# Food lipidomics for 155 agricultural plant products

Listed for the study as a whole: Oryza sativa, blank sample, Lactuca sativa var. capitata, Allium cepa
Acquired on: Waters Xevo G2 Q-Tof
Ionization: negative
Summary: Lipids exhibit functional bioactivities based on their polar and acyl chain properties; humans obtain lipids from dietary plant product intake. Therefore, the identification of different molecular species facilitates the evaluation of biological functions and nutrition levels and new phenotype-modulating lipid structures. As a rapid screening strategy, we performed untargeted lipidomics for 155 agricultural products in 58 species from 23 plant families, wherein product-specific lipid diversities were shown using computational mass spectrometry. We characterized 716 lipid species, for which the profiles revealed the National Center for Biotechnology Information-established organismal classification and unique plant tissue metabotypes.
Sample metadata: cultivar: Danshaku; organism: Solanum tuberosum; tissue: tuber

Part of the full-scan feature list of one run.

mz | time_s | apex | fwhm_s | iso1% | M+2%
693.449 | 431 | 3.3e2 | 3 | - | -
320.714 | 431 | 4.0e2 | 5 | - | -
144.881 | 431 | 3.5e2 | 2 | - | -
107.026 | 431 | 1.6e2 | 3 | - | -
148.052 | 431 | 1.3e2 | 3 | - | -
219.845 | 432 | 4.0e2 | 7 | - | -
187.942 | 432 | 2.9e2 | 2 | - | -
142.880 | 432 | 2.1e2 | 2 | - | -
670.458 | 432 | 1.8e2 | 2 | - | -
324.715 | 432 | 3.3e2 | 2 | - | -
319.229 | 432 | 2.1e2 | 4 | - | -
107.021 | 432 | 1.1e2 | 3 | - | -
136.054 | 432 | 1.7e2 | 3 | - | -
122.035 | 433 | 1.2e2 | 3 | - | -
115.920 | 433 | 1.3e2 | 2 | - | -
134.037 | 433 | 1.6e2 | 3 | - | -
144.923 | 433 | 2.7e2 | 2 | - | -
136.049 | 433 | 2.0e2 | 3 | - | -
756.445 | 434 | 1.7e2 | 2 | - | -
121.040 | 434 | 1.5e2 | 5 | - | -
670.452 | 434 | 2.0e2 | 2 | - | -
672.477 | 435 | 2.4e2 | 3 | - | -
320.712 | 435 | 2.9e2 | 2 | - | -
697.491 | 435 | 1.0e2 | 2 | - | -
144.883 | 435 | 4.3e2 | 2 | - | -
124.054 | 435 | 1.7e2 | 1 | - | -
138.022 | 435 | 9.9e1 | 2 | - | -
669.444 | 436 | 2.6e2 | 6 | - | -
101.933 | 436 | 1.6e2 | 3 | - | -
259.819 | 436 | 1.5e2 | 2 | - | -
243.901 | 436 | 2.7e2 | 2 | - | -
324.720 | 436 | 2.0e2 | 2 | - | -
430.625 | 436 | 1.8e2 | 2 | - | -
216.879 | 436 | 1.1e2 | 1 | - | -
931.708 | 436 | 2.5e2 | 4 | - | -
959.742 | 436 | 2.4e2 | 2 | - | -
130.041 | 437 | 2.9e2 | 3 | - | -
696.466 | 437 | 2.8e2 | 1 | - | -
146.967 | 437 | 2.6e2 | 5 | - | -
221.845 | 437 | 2.4e2 | 2 | - | -
958.727 | 437 | 2.4e2 | 2 | - | -
318.718 | 437 | 1.5e2 | 6 | - | -
106.039 | 437 | 4.1e2 | 2 | - | -
943.740 | 437 | 3.2e2 | 3 | - | -
932.716 | 437 | 3.0e2 | 1 | - | -
182.834 | 437 | 1.3e2 | 3 | - | -
137.011 | 437 | 1.2e2 | 3 | - | -
219.845 | 438 | 4.6e2 | 3 | - | -
199.806 | 438 | 3.2e2 | 1 | - | -
243.954 | 438 | 2.0e2 | 2 | - | -
169.876 | 438 | 1.1e2 | 3 | - | -
943.761 | 438 | 2.5e2 | 3 | - | -
144.922 | 438 | 1.3e2 | 2 | - | -
931.731 | 439 | 3.4e2 | 2 | - | -
159.894 | 439 | 1.2e2 | 2 | - | -
197.805 | 439 | 4.6e2 | 2 | - | -
142.879 | 439 | 2.4e2 | 2 | - | -
929.754 | 439 | 2.0e2 | 3 | - | -
320.718 | 439 | 3.4e2 | 4 | - | -
159.978 | 440 | 2.5e2 | 1 | - | -
243.902 | 440 | 2.2e2 | 2 | - | -
144.880 | 440 | 3.4e2 | 4 | - | -
162.890 | 440 | 3.3e2 | 1 | - | -
199.803 | 440 | 2.8e2 | 2 | - | -
121.039 | 440 | 2.2e2 | 5 | - | -
101.933 | 440 | 1.6e2 | 4 | - | -
261.896 | 440 | 1.5e2 | 2 | - | -
139.007 | 441 | 1.5e2 | 2 | - | -
134.037 | 441 | 2.8e2 | 1 | - | -
197.809 | 441 | 2.8e2 | 2 | - | -
257.816 | 441 | 1.9e2 | 5 | - | -
697.485 | 442 | 1.4e2 | 2 | - | -
187.941 | 442 | 1.6e2 | 3 | - | -
694.455 | 442 | 1.5e2 | 2 | - | -
693.437 | 442 | 2.8e2 | 3 | - | -
109.038 | 443 | 4.0e2 | 3 | - | -
134.896 | 443 | 2.2e2 | 3 | - | -
756.435 | 443 | 1.3e2 | 3 | - | -
157.046 | 443 | 1.8e2 | 2 | - | -
107.024 | 443 | 1.8e2 | 2 | - | -
133.041 | 443 | 1.6e2 | 4 | - | -
146.966 | 444 | 3.4e2 | 2 | - | -
243.903 | 444 | 4.7e2 | 2 | - | -
144.884 | 444 | 2.8e2 | 1 | - | -
219.845 | 444 | 4.4e2 | 2 | - | -
162.894 | 444 | 1.8e2 | 1 | - | -
101.931 | 444 | 1.5e2 | 6 | - | -
697.476 | 444 | 2.4e2 | 2 | - | -
138.017 | 444 | 1.6e2 | 2 | - | -
111.011 | 444 | 1.3e2 | 3 | - | -
322.714 | 445 | 3.0e2 | 4 | - | -
110.038 | 445 | 1.0e2 | 1 | - | -
221.841 | 445 | 2.9e2 | 2 | - | -
146.962 | 445 | 2.3e2 | 4 | - | -
134.892 | 445 | 1.1e2 | 1 | - | -
139.003 | 446 | 2.8e2 | 3 | - | -
131.037 | 446 | 1.4e2 | 1 | - | -
756.450 | 446 | 1.2e2 | 2 | - | -
320.722 | 446 | 2.2e2 | 2 | - | -
671.462 | 447 | 4.9e2 | 3 | - | -
109.041 | 447 | 4.1e2 | 6 | - | -
199.808 | 447 | 3.2e2 | 1 | - | -
219.837 | 447 | 2.1e2 | 2 | - | -
693.449 | 447 | 3.6e2 | 3 | - | -
101.936 | 447 | 2.3e2 | 2 | - | -
243.957 | 447 | 1.4e2 | 2 | - | -
143.035 | 447 | 1.1e2 | 3 | - | -
109.037 | 448 | 3.0e2 | 2 | - | -
159.979 | 448 | 2.2e2 | 3 | - | -
106.041 | 448 | 1.7e2 | 2 | - | -
121.038 | 448 | 2.2e2 | 2 | - | -
134.035 | 448 | 2.1e2 | 2 | - | -
127.049 | 448 | 1.8e2 | 3 | - | -
694.451 | 448 | 9.8e1 | 5 | - | -
941.733 | 448 | 1.2e2 | 2 | - | -
195.811 | 449 | 5.0e2 | 10 | - | -
162.845 | 449 | 1.2e2 | 2 | - | -
146.967 | 449 | 2.7e2 | 2 | - | -
199.804 | 449 | 2.7e2 | 2 | - | -
157.047 | 450 | 2.4e2 | 1 | - | -
167.875 | 450 | 2.2e2 | 1 | - | -
973.779 | 450 | 1.2e2 | 2 | - | -
142.882 | 450 | 3.9e2 | 3 | - | -
945.716 | 450 | 3.7e2 | 3 | - | -
672.478 | 450 | 1.4e2 | 2 | - | -
693.458 | 450 | 2.5e2 | 4 | - | -
109.038 | 451 | 3.7e2 | 2 | - | -
101.934 | 451 | 2.5e2 | 4 | - | -
115.919 | 451 | 1.3e2 | 1 | - | -
758.452 | 451 | 1.3e2 | 2 | - | -
148.052 | 451 | 1.4e2 | 2 | - | -
195.815 | 451 | 2.2e2 | 2 | - | -
255.824 | 451 | 1.1e2 | 2 | - | -
138.015 | 451 | 1.0e2 | 2 | - | -
320.717 | 452 | 3.1e2 | 6 | - | -
694.461 | 452 | 2.4e2 | 2 | - | -
243.899 | 452 | 2.4e2 | 3 | - | -
146.960 | 452 | 2.3e2 | 3 | - | -
948.751 | 452 | 1.5e2 | 3 | - | -
162.839 | 452 | 1.3e2 | 2 | - | -
116.928 | 452 | 1.1e2 | 3 | - | -
485.285 | 452 | 1.5e2 | 3 | - | -
137.037 | 452 | 1.2e2 | 3 | - | -
944.763 | 452 | 4.0e2 | 5 | - | -
255.818 | 452 | 1.4e2 | 2 | - | -
693.467 | 453 | 2.4e2 | 1 | - | -
169.877 | 453 | 1.2e2 | 3 | - | -
972.747 | 453 | 3.4e2 | 1 | - | -
197.813 | 453 | 2.6e2 | 3 | - | -
672.460 | 454 | 2.3e2 | 5 | - | -
943.759 | 454 | 4.5e2 | 2 | - | -
935.735 | 454 | 1.6e2 | 2 | - | -
696.454 | 454 | 1.6e2 | 2 | - | -
695.464 | 454 | 4.1e2 | 4 | - | -
101.937 | 454 | 1.9e2 | 3 | - | -
696.489 | 454 | 1.9e2 | 2 | - | -
485.273 | 454 | 1.6e2 | 2 | - | -
201.959 | 454 | 1.2e2 | 3 | - | -
134.030 | 455 | 2.7e2 | 2 | - | -
136.049 | 455 | 1.8e2 | 1 | - | -
106.040 | 455 | 3.0e2 | 4 | - | -
699.479 | 455 | 1.4e2 | 2 | - | -
199.802 | 455 | 2.5e2 | 1 | - | -
300.206 | 455 | 1.1e2 | 1 | - | -
107.024 | 456 | 1.5e2 | 3 | - | -
159.977 | 456 | 2.4e2 | 4 | - | -
955.750 | 456 | 1.7e2 | 2 | - | -
160.894 | 456 | 1.1e2 | 2 | - | -
197.808 | 457 | 4.7e2 | 2 | - | -
133.040 | 457 | 1.6e2 | 2 | - | -
121.040 | 457 | 2.2e2 | 2 | - | -
164.839 | 457 | 1.4e2 | 2 | - | -
669.451 | 457 | 1.3e2 | 2 | - | -
286.757 | 457 | 9.8e1 | 3 | - | -
146.965 | 458 | 4.3e2 | 2 | - | -
187.944 | 458 | 1.7e2 | 1 | - | -
756.444 | 458 | 1.5e2 | 2 | - | -
671.466 | 458 | 4.6e2 | 5 | - | -
243.896 | 458 | 1.9e2 | 2 | - | -
116.928 | 458 | 1.4e2 | 3 | - | -
136.056 | 458 | 1.1e2 | 3 | - | -
322.714 | 458 | 2.9e2 | 2 | - | -
243.949 | 458 | 2.0e2 | 1 | - | -
107.026 | 458 | 2.5e2 | 2 | - | -
134.037 | 458 | 1.3e2 | 4 | - | -
101.930 | 459 | 2.9e2 | 2 | - | -
693.443 | 459 | 2.3e2 | 4 | - | -
187.937 | 459 | 1.5e2 | 1 | - | -
122.033 | 459 | 2.0e2 | 2 | - | -
955.765 | 459 | 3.5e2 | 2 | - | -
221.840 | 459 | 3.0e2 | 4 | - | -
134.892 | 459 | 1.5e2 | 6 | - | -
106.041 | 459 | 1.4e2 | 2 | - | -
485.283 | 459 | 2.8e2 | 2 | - | -
263.885 | 460 | 4.0e2 | 1 | - | -
669.447 | 460 | 2.1e2 | 3 | - | -
136.050 | 460 | 1.1e2 | 3 | - | -
159.971 | 461 | 1.2e2 | 3 | - | -
130.041 | 462 | 3.3e2 | 1 | - | -
245.890 | 462 | 2.7e2 | 2 | - | -
